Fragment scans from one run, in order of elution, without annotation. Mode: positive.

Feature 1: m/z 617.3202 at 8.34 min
617.321 100
315.104 32
613.932 26
540.018 24
269.143 23
614.439 15
179.072 14
389.177 13
259.041 13
561.255 11
615.453 10
478.000 10
558.029 9
331.099 9
543.247 7
275.035 7
333.115 7
613.435 6
487.182 5
393.979 4
476.004 4
415.981 4

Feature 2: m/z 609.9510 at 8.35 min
607.438 100
117.093 68
608.430 66
389.260 61
447.301 50
233.179 48
283.270 45
331.220 40
175.139 40
505.347 36
209.061 35
313.207 35
563.389 35
265.126 34
215.133 31
606.437 30
186.133 28
417.245 21
351.312 21

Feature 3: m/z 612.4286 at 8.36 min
612.429 100
609.420 1
315.103 1
269.143 1
447.306 1
609.356 1
175.136 1
609.924 1
117.093 1
389.261 1
610.428 1
259.039 1
610.350 1

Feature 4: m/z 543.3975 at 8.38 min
543.399 100
541.418 12
337.115 4
223.064 2
540.399 2
251.059 2
217.108 1
505.303 1
205.054 1

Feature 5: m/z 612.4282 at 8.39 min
612.429 100
609.426 1
117.094 1
447.302 1
315.101 1
175.136 1
269.141 1
505.344 1
609.922 1
609.358 1
259.040 1
610.411 1
115.088 1
389.259 1

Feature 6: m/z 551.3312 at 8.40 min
551.332 100
549.316 14
449.262 8
477.255 8
495.268 6
451.276 5
493.254 3
478.265 3
450.261 2
496.272 2
384.212 1
548.384 1
395.211 1
393.196 1
452.267 1
549.484 1
421.187 1
337.112 1
347.191 1
391.183 1
507.362 1
479.264 1

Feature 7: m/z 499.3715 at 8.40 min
499.370 100
497.387 14
497.293 5
496.454 4
483.347 3
496.344 2
261.113 2
90.977 2
496.387 1

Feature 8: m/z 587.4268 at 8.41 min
587.426 100
584.397 25
585.442 18
584.896 17
541.296 4
334.249 3
584.337 3
558.028 2
352.264 2
261.136 2
95.088 1
585.897 1
411.370 1
117.094 1
584.290 1
317.176 1
158.125 1
517.306 1
523.340 1

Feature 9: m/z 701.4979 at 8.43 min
701.496 100
699.483 2
698.479 1
699.396 1
699.978 1
310.292 1
698.416 1
184.077 1
699.899 1
309.283 1
634.455 1
226.956 1

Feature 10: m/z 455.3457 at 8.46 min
455.345 100
453.393 11
452.396 7
453.353 7
437.347 4
145.106 2
147.119 2
159.120 2
133.105 2
452.346 2
453.295 2
217.163 2
213.170 2
397.337 2
439.361 2
121.104 2
382.350 2
434.383 2
438.361 2

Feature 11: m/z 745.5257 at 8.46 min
745.523 100
743.506 3
742.513 2
744.018 1
310.290 1
309.286 1
743.418 1
743.927 1
464.297 1
133.087 1
407.203 1

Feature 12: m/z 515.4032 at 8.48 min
515.403 100
513.373 5
477.340 3
495.360 2
513.305 2
512.467 1
475.327 1
496.364 1
512.358 1

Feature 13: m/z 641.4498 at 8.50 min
641.450 100
639.437 2
305.164 2
325.208 2
337.107 1
638.392 1
117.094 1
638.529 1
233.179 1
175.136 1
505.344 1
313.207 1
357.289 1
611.419 1

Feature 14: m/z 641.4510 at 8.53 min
641.450 100
639.446 2
117.093 2
305.164 1
175.136 1
337.112 1
638.439 1
389.257 1
325.207 1
447.299 1

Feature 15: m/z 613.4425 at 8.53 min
613.442 100
611.419 21
611.923 11
317.177 2
115.088 2
610.420 1
561.370 1
611.555 1
561.879 1
369.322 1
610.382 1
610.352 1
610.557 1
545.349 1
611.289 1
310.291 1
331.179 1
352.294 1

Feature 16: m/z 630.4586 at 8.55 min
627.439 100
447.302 83
175.137 79
117.093 75
505.346 60
389.260 55
563.387 49
627.939 35
331.215 29
313.203 29
628.442 28
233.179 27
621.429 26
626.923 21
564.392 21
186.127 19
448.306 19
99.082 19
622.425 18
506.349 17
371.249 17
255.161 16

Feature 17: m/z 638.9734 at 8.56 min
117.093 100
637.428 83
389.259 78
563.391 73
635.446 67
233.179 65
636.589 63
505.345 61
175.135 60
636.456 57
447.307 56
621.433 48
157.107 46
157.125 43
331.215 42
325.203 42
337.115 39
305.159 35
186.128 33
371.251 32
637.364 30
313.205 29

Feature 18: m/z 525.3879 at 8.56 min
525.388 100
523.372 27
523.448 2
522.442 2
522.365 2
313.277 1
267.127 1
322.877 1
211.099 1
173.136 1

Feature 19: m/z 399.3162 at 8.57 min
399.316 100
397.309 6
397.382 3

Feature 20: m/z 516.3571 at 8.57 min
516.358 100
254.122 19
513.376 14
110.099 8
475.329 8
514.390 7
309.283 6
444.389 4
477.350 3
478.355 3

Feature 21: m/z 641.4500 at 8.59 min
641.450 100
389.259 1
117.093 1
447.302 1
305.165 1
175.135 1
621.432 1
505.342 1
639.427 1
638.435 1

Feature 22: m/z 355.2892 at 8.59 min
355.289 100
353.275 4

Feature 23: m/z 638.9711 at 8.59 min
447.303 100
175.135 100
117.093 99
505.347 89
637.446 87
389.257 85
563.391 64
331.215 64
621.433 63
635.451 63
637.363 62
313.205 54
636.583 54
186.126 48
233.179 42
157.107 38
337.111 35
255.163 33
636.464 32
305.167 32
622.430 32
636.513 27

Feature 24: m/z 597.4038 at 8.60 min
597.405 100
261.136 6
574.398 5
574.905 4
575.406 4
595.390 3
594.396 2
87.045 2
594.865 2
505.348 2
595.326 1
386.386 1
259.126 1
470.278 1
594.461 1

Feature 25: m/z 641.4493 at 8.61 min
641.450 100
117.093 1
563.388 1
505.345 1
175.136 1
389.258 1
305.160 1

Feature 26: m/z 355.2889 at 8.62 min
355.289 100
354.419 52
355.420 21
355.234 4

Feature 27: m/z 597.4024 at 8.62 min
597.405 100
261.136 8
574.399 5
574.907 5
595.425 4
595.357 4
575.407 3
594.529 2
87.045 2
594.340 2
485.357 2
259.123 2
594.382 1
545.375 1
595.522 1
575.915 1
387.393 1

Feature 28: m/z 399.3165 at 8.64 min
399.318 100
109.104 16
397.332 6
379.325 3

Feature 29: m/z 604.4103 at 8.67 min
604.412 100
601.438 11
365.141 10
602.443 8
101.062 3
428.242 3
366.153 3
261.115 3
602.373 2
601.331 2
553.286 2
428.746 2

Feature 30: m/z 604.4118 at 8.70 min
604.410 100
601.431 10
365.143 8
101.061 7
602.422 6
261.117 3
428.242 3
473.313 2
133.087 2
90.980 1

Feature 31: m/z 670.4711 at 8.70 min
670.471 100
667.526 5
667.465 5
668.462 3
668.523 2
666.963 1
365.144 1
667.718 1
668.414 1
668.914 1
668.383 1
667.958 1
133.085 1
158.111 1
117.091 1
401.240 1
667.209 1
640.941 1
505.345 1
668.702 1

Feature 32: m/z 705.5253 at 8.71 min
705.527 100
184.077 43
365.142 16
703.527 11
703.481 8
702.536 7
670.471 6
542.456 6
540.470 4
670.974 4
702.482 4
226.955 3
366.149 2
634.458 2
185.081 2
651.343 2
701.488 2
543.457 2
337.111 2
575.260 2
138.094 1
524.441 1

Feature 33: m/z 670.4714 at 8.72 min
670.470 100
117.093 2
667.528 2
667.488 1
668.450 1
667.446 1
668.528 1
668.402 1
621.431 1
667.958 1
175.138 1
365.139 1
389.254 1
563.391 1
505.349 1
666.971 1
667.893 1
313.204 1
667.226 1
233.177 1

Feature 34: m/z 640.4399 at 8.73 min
640.440 100
637.451 10
637.520 8
305.163 8
590.395 7
337.112 7
638.431 7
638.509 4
638.554 4
591.395 3
590.895 3
638.378 2
604.913 2
325.206 2
637.936 2
636.950 2
638.328 2
637.747 2
365.145 2
101.059 2

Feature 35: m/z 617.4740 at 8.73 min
617.471 100
540.016 25
477.997 11
615.455 11
558.025 11
393.976 6
476.008 5
415.980 4
455.999 4
413.990 4
331.960 3
317.178 3
614.480 3
351.963 2
615.349 2
289.948 2
391.983 2
353.961 2
87.045 2
291.947 2
414.974 2
615.742 1

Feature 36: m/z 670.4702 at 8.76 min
670.471 100
117.093 1
447.303 1
389.259 1
175.137 1
667.459 1
233.179 1
667.516 1

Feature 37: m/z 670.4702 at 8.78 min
670.471 100
447.303 1
117.092 1
389.259 1
175.137 1
505.347 1

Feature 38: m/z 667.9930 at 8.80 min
447.304 100
117.094 82
175.136 72
389.257 60
505.348 58
563.385 48
331.215 45
621.434 45
524.514 40
665.467 39
665.511 36
233.180 30
666.459 29
157.106 29
313.206 29
448.308 25
186.126 24
407.212 23
371.252 22
664.478 22

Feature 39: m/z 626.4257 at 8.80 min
626.425 100
623.046 49
624.047 12
603.421 7
623.435 3
541.023 3
622.043 3
623.380 3
604.426 2
559.028 2
603.915 2
622.956 2
624.433 2
624.507 1
87.046 1
623.922 1
540.020 1
331.962 1
478.002 1
622.892 1
456.997 1

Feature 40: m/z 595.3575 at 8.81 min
595.358 100
593.342 33
539.292 9
537.277 7
593.431 5
540.298 4
465.219 4
593.519 3
592.432 3
481.210 2
463.206 2
538.289 2
261.137 2
576.480 2
483.227 2
593.717 2
438.230 2
345.183 1
391.216 1
419.217 1

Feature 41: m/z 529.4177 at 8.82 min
529.419 100
526.468 18
527.477 11
527.403 5
508.458 2
437.403 1

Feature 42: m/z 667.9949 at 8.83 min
447.302 100
389.258 94
117.092 93
505.346 80
524.513 66
175.137 63
621.432 53
407.215 48
665.506 48
563.391 48
331.216 41
233.180 40
186.127 39
525.519 29
665.401 29
157.107 28
313.205 28
448.309 27
666.462 27
371.245 26
506.347 26
157.125 25

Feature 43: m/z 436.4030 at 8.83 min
436.403 100
184.889 1

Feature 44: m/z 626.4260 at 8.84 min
623.046 100
626.426 74
624.047 28
541.016 9
623.407 7
624.424 4
622.044 4
559.031 4
477.007 3
542.025 3
623.875 3
623.492 3
478.999 3
623.734 3
477.998 3
603.420 3
603.922 2
337.111 2
622.940 2
623.932 2

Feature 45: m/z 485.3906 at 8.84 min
485.392 100
483.358 15
445.318 5
482.446 5
322.868 4
446.318 3
482.562 3
447.327 3

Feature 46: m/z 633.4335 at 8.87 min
633.434 100
631.434 26
630.431 10
226.957 8
631.368 7
630.923 4
630.685 4
630.384 3
608.385 3
101.061 2
365.146 2
597.418 2
629.912 2

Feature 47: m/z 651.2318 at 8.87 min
337.112 100
648.440 44
648.941 34
649.444 22
338.114 19
585.423 5
360.171 2
339.117 2
647.948 2
603.418 2

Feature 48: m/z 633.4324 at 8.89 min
633.433 100
631.442 12
630.430 6
101.061 6
630.919 4
158.966 4
226.955 3
630.689 3
608.386 3
608.060 2
283.273 2
631.198 2
233.082 1
133.088 1

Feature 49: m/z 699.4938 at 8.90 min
699.493 100
459.331 10
184.079 7
696.459 5
460.340 4
697.469 4
349.192 3
311.301 3
696.113 3
430.342 3
261.114 2
697.984 2
696.785 2
696.972 2
226.956 2
669.467 2
697.407 2
117.094 2
697.110 2
634.458 1
678.589 1
669.966 1

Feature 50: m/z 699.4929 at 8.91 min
699.493 100
459.331 7
697.478 5
184.077 5
696.462 2
117.093 2
430.339 2
261.115 2
311.302 2
697.973 2
349.191 2
696.123 2
460.336 2
226.957 2
175.139 1
696.971 1
678.596 1
416.325 1
696.778 1
447.303 1
401.242 1
389.259 1

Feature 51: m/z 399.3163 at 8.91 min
399.316 100
95.087 5
383.335 4
175.114 4
384.348 3
397.295 3

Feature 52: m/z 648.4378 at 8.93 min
337.112 100
648.441 48
338.115 16
645.504 13
646.508 11
645.443 10
622.739 5
645.391 5
645.944 5
646.456 4
623.075 3
360.165 3
623.401 3
603.424 3
487.344 2

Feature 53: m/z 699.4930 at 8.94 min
699.493 100
697.474 1
389.257 1
184.075 1
117.093 1
175.137 1
696.459 1
697.977 1
696.969 1
697.530 1
311.302 1
447.299 1
505.344 1
430.340 1
621.428 1
679.476 1

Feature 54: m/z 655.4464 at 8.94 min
655.448 100
338.116 16
652.423 14
337.110 11
653.452 7
652.087 6
652.756 6
632.443 5
305.163 4
653.089 4
632.952 3
339.119 3
87.046 2
311.300 2
652.943 2
585.427 2
619.933 2
633.447 2
200.126 1
203.132 1
637.412 1
505.342 1

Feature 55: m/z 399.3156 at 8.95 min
399.316 100
383.342 10
157.104 6
175.115 5
123.120 4
147.118 4
365.328 3
159.119 3
215.026 3

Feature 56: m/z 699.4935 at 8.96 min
699.493 100
117.093 1
447.301 1
175.136 1
563.388 1
505.345 1
389.261 1
233.179 1
697.478 1
184.075 1

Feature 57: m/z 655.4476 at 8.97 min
655.448 100
337.113 10
338.115 9
653.448 8
652.424 8
632.445 5
632.944 5
652.088 3
652.757 3
633.448 3
339.119 2
87.046 2
652.947 2
311.302 2
305.161 2
619.434 1
653.097 1
652.588 1
637.411 1
417.262 1
505.358 1
177.111 1

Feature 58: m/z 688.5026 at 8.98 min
686.464 100
686.970 84
447.302 34
117.092 33
175.136 32
505.346 25
389.256 25
563.386 21
621.431 20
679.479 17
685.482 17
331.213 14
655.442 13
233.180 13
313.205 13
157.108 11
564.389 10
448.304 9
680.476 9
506.347 8
655.948 8
371.246 7

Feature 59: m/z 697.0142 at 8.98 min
447.305 100
389.259 81
505.347 75
563.388 74
117.092 73
693.473 72
175.136 71
621.429 61
694.478 54
695.476 46
233.181 45
186.129 43
679.469 38
157.124 35
157.109 33
331.216 30
448.305 25
313.203 23
371.247 23
430.340 22
215.151 22
506.355 22

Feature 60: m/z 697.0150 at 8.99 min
447.301 100
389.260 93
693.467 77
563.386 75
117.093 65
694.473 63
505.346 62
175.136 62
679.472 56
621.430 55
233.180 53
695.473 52
186.128 50
157.106 49
331.215 36
313.206 33
157.125 32
506.347 31
564.388 27
390.262 23
448.307 23
215.147 22

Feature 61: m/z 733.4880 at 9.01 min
699.494 100
699.997 94
700.495 48
701.000 17
731.532 9
430.309 9
355.270 7
701.495 7
730.504 7
707.477 6
730.569 4
730.979 4
731.979 3
309.263 3
356.271 3
709.477 3
708.483 3
215.183 2
431.313 2
337.260 2
678.452 2
578.372 2

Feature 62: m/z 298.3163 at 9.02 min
298.317 100
184.890 5

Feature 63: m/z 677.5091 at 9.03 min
365.143 100
337.111 44
366.144 26
675.461 10
642.446 8
674.451 8
674.510 8
338.113 7
675.965 7
538.528 5
675.396 5
674.954 4
117.092 3
233.180 3
166.131 2
175.135 2
115.079 2
642.953 2
598.423 2
537.489 2

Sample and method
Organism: Homo sapiens
Acquired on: impact
Study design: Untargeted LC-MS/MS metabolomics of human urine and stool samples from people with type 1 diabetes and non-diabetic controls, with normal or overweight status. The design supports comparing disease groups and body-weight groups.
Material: Stool
Method: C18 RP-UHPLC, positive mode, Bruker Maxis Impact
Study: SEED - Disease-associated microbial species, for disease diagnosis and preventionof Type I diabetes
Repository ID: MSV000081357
